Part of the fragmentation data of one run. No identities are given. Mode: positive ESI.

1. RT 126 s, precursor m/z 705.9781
705.982 24
687.098 6
646.019 12
645.009 18
644.009 100
602.014 18
593.124 6
591.977 7
550.981 6
544.788 7
531.897 7
526.154 8
524.104 7
487.994 8
480.357 6
479.843 7
464.029 7
436.990 6
434.877 8
433.874 7
428.833 6
84.957 7

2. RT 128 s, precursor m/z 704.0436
685.973 12
645.011 31
644.700 9
644.093 9
644.008 100
622.518 7
602.144 8
602.023 12
599.444 7
582.017 13
567.823 7
530.980 7
518.014 9
510.773 7
492.903 7
467.040 7
453.851 8
436.217 8
434.989 7
319.907 7
300.978 8
216.087 7

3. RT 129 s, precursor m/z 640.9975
603.025 26
602.020 100
600.881 27
545.238 24
528.253 29
519.993 35
485.436 25
473.813 27
464.804 28
461.818 29
442.923 28
441.790 28
434.798 25
408.369 23
405.333 32
401.249 26
379.856 25
373.367 24
360.263 31
342.887 25
261.715 25
245.939 24

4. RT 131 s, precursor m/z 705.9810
705.980 34
665.966 7
646.751 9
645.014 26
644.011 100
623.029 9
622.012 14
602.028 8
578.780 8
548.786 7
541.457 8
537.790 9
528.793 7
523.376 9
481.490 8
469.337 7
450.317 7
446.860 7
442.346 7
313.212 7
211.151 8
167.021 7

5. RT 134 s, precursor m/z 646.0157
644.010 100
616.773 9
602.024 7
549.960 7
520.837 6
504.440 8
501.992 6
499.808 7
494.829 7
456.803 9
448.838 11
445.475 8
430.894 7
428.776 6
424.714 6
414.874 8
387.907 6
378.733 6
331.013 7
295.089 7
181.060 9
136.061 7

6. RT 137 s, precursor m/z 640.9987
621.710 30
603.027 25
602.020 100
560.688 26
527.276 31
518.014 27
514.965 25
513.829 29
486.787 30
475.017 27
470.845 28
469.440 25
458.849 30
448.825 24
446.847 34
441.122 31
430.317 26
426.901 37
330.001 25
290.958 28
280.957 34
174.033 32

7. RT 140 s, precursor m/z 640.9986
641.000 40
604.776 44
603.017 63
602.024 100
583.058 47
582.007 50
562.009 40
542.392 49
464.286 42
460.818 39
452.750 40
438.895 37
419.372 44
382.818 54
379.949 37
376.855 35
365.245 41
363.856 46
362.860 38
313.206 68
226.056 42
106.984 36

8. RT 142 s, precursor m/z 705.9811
705.987 20
669.870 8
645.011 15
644.008 100
622.022 9
603.032 8
602.021 12
600.019 7
582.151 7
568.808 7
564.573 8
560.810 8
489.458 9
487.358 7
480.814 7
471.976 9
463.751 7
447.453 8
434.851 7
272.997 7
133.132 9
83.021 10

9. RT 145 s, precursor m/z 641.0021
641.005 62
622.055 74
603.886 56
602.153 64
602.018 100
596.246 56
582.013 83
546.808 64
537.966 66
530.380 65
513.783 66
499.066 80
482.765 54
455.981 65
448.753 85
434.786 55
373.967 65
327.892 58
308.990 58
168.977 55
136.063 58
89.019 60

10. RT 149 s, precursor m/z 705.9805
646.037 10
645.014 28
644.009 100
604.048 11
602.021 19
595.256 10
573.350 12
568.756 11
563.270 10
517.756 18
508.220 14
478.707 10
472.158 14
459.428 14
456.765 10
383.818 10
366.367 13
275.978 13
247.087 10
217.111 10
157.095 12
88.075 11

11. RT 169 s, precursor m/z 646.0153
644.120 8
644.009 100
549.307 8
539.724 9
508.789 8
494.838 8
493.830 10
490.298 9
480.889 8
453.203 8
430.340 9
420.905 9
409.205 9
395.650 7
365.257 8
347.659 8
336.931 9
293.353 8
286.156 8
279.719 10
227.118 10
129.105 8

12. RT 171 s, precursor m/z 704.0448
646.010 12
645.010 29
644.113 11
644.007 100
628.729 9
602.015 29
582.799 9
561.290 12
535.994 11
535.746 9
498.302 10
492.524 10
465.829 10
461.327 9
442.810 11
434.687 12
387.140 10
360.357 9
207.110 9
189.089 9
167.016 10
129.101 10

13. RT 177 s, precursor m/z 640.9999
622.038 69
617.815 46
602.017 100
582.195 38
545.289 39
536.781 46
520.043 50
518.005 53
514.086 46
501.169 45
481.792 38
466.838 41
446.882 43
429.035 59
415.980 38
407.108 42
338.755 43
139.057 37
129.067 40
123.993 47
84.084 43
73.103 40

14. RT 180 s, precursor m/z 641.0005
603.027 57
602.023 100
544.362 49
537.487 42
531.219 46
527.098 39
517.992 42
511.306 40
481.949 47
479.778 40
470.259 46
465.739 38
459.787 37
439.870 37
429.843 41
374.867 39
364.881 40
340.902 38
337.150 38
337.105 39
194.091 42
130.053 41

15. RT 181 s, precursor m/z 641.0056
602.023 100
574.831 37
525.630 31
507.651 32
505.137 47
502.799 29
481.927 33
475.030 36
471.238 33
458.947 34
447.865 30
423.846 31
410.154 53
402.848 32
388.839 37
360.244 31
320.889 31
301.209 34
262.916 53
131.007 44
129.101 30
99.992 32

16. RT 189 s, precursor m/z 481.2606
481.257 100
459.330 14
458.255 13
414.315 14
413.891 14
407.365 20
391.159 14
376.828 15
375.159 14
345.424 12
323.862 15
317.118 14
311.894 13
308.361 12
304.374 15
249.091 14
239.042 12
233.068 12
199.007 16
175.044 12
169.021 12
125.027 14

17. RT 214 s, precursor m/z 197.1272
193.035 12
188.974 9
184.967 9
176.979 27
175.984 9
174.974 100
158.968 11
156.962 40
154.073 10
153.144 11
151.933 9
151.098 9
140.962 9
138.952 28
138.093 12
136.934 11
135.100 9
134.941 16
133.963 9
122.950 10
114.955 10
106.990 12

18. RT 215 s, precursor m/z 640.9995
602.023 100
601.961 28
590.769 31
578.818 31
532.979 28
519.459 28
496.307 31
488.868 28
453.267 27
447.298 33
404.737 36
399.877 35
391.214 27
379.248 28
242.936 29
242.196 39
189.083 29
183.004 27
124.108 27
116.032 27
90.975 28
85.045 28

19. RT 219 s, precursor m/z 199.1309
192.981 11
191.090 9
180.977 9
176.980 32
175.970 19
174.974 100
158.971 18
157.965 21
157.943 12
156.962 38
152.956 9
151.128 9
139.959 10
138.955 10
138.074 13
120.951 18
116.974 10
116.934 21
107.050 9
101.950 9
84.961 18
74.930 10

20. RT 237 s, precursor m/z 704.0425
689.319 11
644.010 100
638.737 10
593.860 10
583.068 10
577.302 10
571.134 10
550.034 10
545.656 10
533.259 11
510.122 10
485.779 11
477.234 12
449.217 10
310.225 11
249.119 10
198.132 10
136.078 24
129.106 11
120.085 11
89.074 10
84.082 9

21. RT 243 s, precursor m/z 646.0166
644.008 100
622.025 10
614.786 11
597.334 10
559.742 10
478.799 10
466.997 11
457.892 13
454.775 11
438.883 11
413.895 11
398.165 12
397.852 10
340.363 10
332.843 10
332.205 10
277.135 10
222.893 10
170.049 10
153.813 10
136.083 12
129.112 16

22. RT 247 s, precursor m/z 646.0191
644.009 100
595.378 13
489.788 12
479.813 12
420.350 12
405.209 13
371.078 12
360.848 13
346.878 12
279.117 12
258.196 14
221.131 13
214.972 12
213.105 12
191.090 12
186.095 13
164.118 12
143.080 12
127.085 12
98.063 14
84.073 15
77.988 12

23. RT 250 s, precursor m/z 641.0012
619.957 51
602.023 100
566.251 50
518.028 48
487.560 46
482.865 48
481.229 46
470.099 61
447.882 48
408.405 47
398.137 50
354.811 53
297.121 48
290.171 46
242.184 66
205.966 46
194.086 46
173.129 78
136.075 46
129.098 83
103.006 48
87.057 62

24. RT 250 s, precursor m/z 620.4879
558.014 39
541.008 7
540.006 100
478.989 6
477.988 41
475.994 23
455.987 29
415.971 17
413.974 15
395.966 6
393.971 24
391.975 6
353.955 6
351.959 10
332.936 6
331.955 11
329.957 6
309.953 8
291.942 11
290.931 7
289.946 7
125.991 10

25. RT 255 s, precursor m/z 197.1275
179.110 11
176.981 13
175.978 17
174.975 100
172.970 10
170.962 13
157.960 14
156.962 50
154.067 9
152.951 16
140.960 9
138.951 47
134.942 18
131.882 13
125.007 10
124.119 16
122.946 9
118.929 9
116.931 11
109.073 11
99.944 9
98.059 9

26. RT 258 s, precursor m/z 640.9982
622.026 53
602.029 100
566.360 47
540.523 47
503.231 43
454.524 49
454.287 45
441.891 43
438.246 45
432.083 51
427.834 51
397.349 47
392.994 50
333.111 47
325.212 53
253.145 44
226.158 44
212.131 44
166.167 49
110.071 48
95.057 57
86.095 57

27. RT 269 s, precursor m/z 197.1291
194.987 10
192.985 12
181.992 10
181.038 12
175.971 19
174.972 100
172.792 10
158.964 17
156.962 35
152.956 10
141.049 11
138.950 39
134.019 11
133.104 10
129.098 10
122.999 13
121.104 13
118.965 10
106.992 14
98.063 12
97.963 11
85.976 10

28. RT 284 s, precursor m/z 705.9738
705.972 13
667.080 12
645.008 25
644.010 100
611.217 12
602.028 12
541.638 12
501.908 13
497.792 13
484.440 14
457.339 11
445.714 13
441.302 12
245.113 22
244.131 19
203.118 11
185.092 19
130.083 12
129.101 22
120.081 14
110.074 11
86.095 11

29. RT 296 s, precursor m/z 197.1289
192.979 8
189.973 8
179.104 11
175.970 8
175.004 11
174.973 100
163.971 10
160.950 10
156.962 17
146.037 11
139.961 9
138.954 31
134.945 9
132.045 12
128.981 9
122.031 9
119.039 8
118.926 9
107.047 9
106.049 9
98.066 13
97.099 10

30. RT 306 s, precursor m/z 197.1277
188.971 11
181.100 12
181.038 9
175.968 14
174.975 100
162.946 12
157.961 11
156.961 89
155.058 10
138.951 46
138.844 10
136.941 12
133.989 15
131.971 9
130.953 13
126.973 12
122.084 11
118.924 12
116.929 11
115.056 9
98.059 13
78.984 10

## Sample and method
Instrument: maXis
Study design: Bacterial isolates from the International Space Station were extracted with 50% methanol and profiled by C18 LC-MS/MS in positive mode. The study pairs metabolomic data with metagenomes of each isolate. Runs include isolate samples, solvent and resuspension buffer blanks.
Run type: blank
Method: C18 reversed phase, positive mode, maXis Impact
Title: Metabolome vs Metagenome Project
Accession: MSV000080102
